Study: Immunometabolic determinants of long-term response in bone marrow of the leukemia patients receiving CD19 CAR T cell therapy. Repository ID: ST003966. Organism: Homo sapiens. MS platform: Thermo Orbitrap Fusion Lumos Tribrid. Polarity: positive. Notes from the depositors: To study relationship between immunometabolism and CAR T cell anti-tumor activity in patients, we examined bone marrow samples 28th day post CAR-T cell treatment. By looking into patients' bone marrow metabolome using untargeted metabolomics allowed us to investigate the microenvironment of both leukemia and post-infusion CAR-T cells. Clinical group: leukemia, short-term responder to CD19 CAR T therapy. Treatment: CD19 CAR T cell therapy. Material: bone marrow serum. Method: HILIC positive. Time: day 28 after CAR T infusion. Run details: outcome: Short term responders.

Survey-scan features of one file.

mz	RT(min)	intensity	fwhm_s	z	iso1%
566.322	5.07	2.1e5	22	-	-
230.248	5.07	2.1e5	31	-	-
197.001	5.08	2.4e5	13	-	-
182.165	5.08	1.8e5	38	-	-
194.165	5.08	1.7e5	16	-	-
496.419	5.08	1.6e5	5	-	-
130.159	5.09	1.2e6	10	-	-
196.144	5.09	4.4e5	37	-	-
106.086	5.09	2.5e5	34	-	-
159.157	5.09	1.8e5	25	-	-
430.389	5.09	1.6e5	10	-	-
167.154	5.09	1.5e5	19	-	-
352.306	5.10	5.0e5	59	-	-
123.117	5.10	1.5e5	3	-	-
118.123	5.11	7.9e5	10	-	-
547.358	5.11	5.8e5	35	-	-
478.329	5.11	4.8e5	27	-	-
300.202	5.11	2.3e5	28	-	-
130.159	5.13	1.2e6	4	-	-
496.297	5.13	8.5e5	29	-	-
178.288	5.13	8.0e5	3	-	-
165.051	5.13	2.8e5	34	-	-
664.457	5.13	1.8e5	8	-	-
97.076	5.14	8.1e5	5	-	-
192.175	5.14	3.9e5	18	-	-
606.285	5.14	1.8e5	4	-	-
277.191	5.15	2.8e5	13	-	-
203.220	5.15	1.6e5	27	-	-
174.103	5.16	3.3e5	7	-	-
234.043	5.16	2.5e5	4	-	-
342.264	5.17	1.2e6	16	-	-
344.280	5.17	6.1e5	14	-	-
157.170	5.17	2.2e5	16	-	-
454.389	5.18	2.1e5	5	-	-
89.060	5.19	1.7e5	17	-	-
509.343	5.19	1.5e5	18	-	-
448.342	5.20	4.3e5	5	1	39
510.391	5.20	3.2e5	23	-	-
124.084	5.20	3.1e5	28	-	-
115.087	5.20	2.8e5	23	-	-
366.101	5.20	2.4e5	22	-	-
130.159	5.21	1.2e6	10	-	-
452.373	5.21	2.3e5	3	-	-
178.288	5.22	7.9e5	5	-	-
450.358	5.22	3.4e5	4	-	-
543.326	5.23	2.8e5	25	-	-
189.114	5.23	1.5e5	17	-	-
83.060	5.24	1.3e6	4	-	-
499.348	5.24	7.3e5	29	-	-
340.248	5.24	3.0e5	12	-	-
197.128	5.24	1.5e5	26	-	-
118.123	5.25	1.6e6	8	-	-
156.113	5.25	9.9e5	31	1	11
114.066	5.25	1.3e6	9	-	-
81.045	5.25	6.1e5	158	-	-
414.358	5.25	3.3e5	5	-	-
594.377	5.25	1.7e5	3	-	-
495.328	5.26	1.4e6	25	-	-
422.327	5.26	6.3e5	5	1	23
299.162	5.26	3.0e5	18	-	-
435.220	5.26	2.0e5	28	-	-
438.221	5.26	1.8e5	19	-	-
311.131	5.28	7.2e5	6	1	25
139.123	5.29	6.5e5	14	-	-
580.408	5.29	2.7e5	7	-	-
268.999	5.29	1.7e5	4	-	-
799.668	5.30	3.5e5	5	-	-
785.652	5.31	1.4e6	5	1	49
394.295	5.31	1.2e6	3	1	26
83.060	5.31	1.1e6	7	1	10
396.311	5.31	5.2e5	5	1	24
783.637	5.31	3.5e5	4	-	-
386.326	5.31	2.2e5	2	-	-
781.621	5.31	1.6e5	4	-	-
166.072	5.32	1.3e6	9	1	9
757.621	5.32	9.3e5	3	1	48
759.635	5.32	6.5e5	3	1	55
97.076	5.32	6.2e5	7	-	-
338.233	5.32	2.6e5	7	-	-
773.652	5.32	1.6e5	3	-	-
482.360	5.33	1.5e6	24	1	29
578.393	5.33	3.7e5	13	1	33
358.295	5.33	3.5e5	4	-	-
554.393	5.34	1.5e6	14	1	34
392.280	5.34	5.2e5	3	-	-
727.574	5.34	4.7e5	4	1	53
731.604	5.35	1.6e6	3	1	42
715.574	5.35	1.7e5	4	-	-
125.107	5.36	1.2e6	2	-	-
302.233	5.36	3.7e5	7	-	-
717.590	5.36	3.3e5	4	1	33
725.556	5.37	3.9e5	4	1	37
78.175	5.37	3.4e5	3	-	-
761.627	5.37	1.8e5	2	-	-
370.257	5.37	1.8e5	3	-	-
78.176	5.37	1.8e5	4	-	-
78.286	5.37	1.7e5	3	-	-
689.559	5.38	1.5e6	3	1	41
77.951	5.38	2.4e5	3	-	-
371.265	5.38	2.3e5	3	-	-
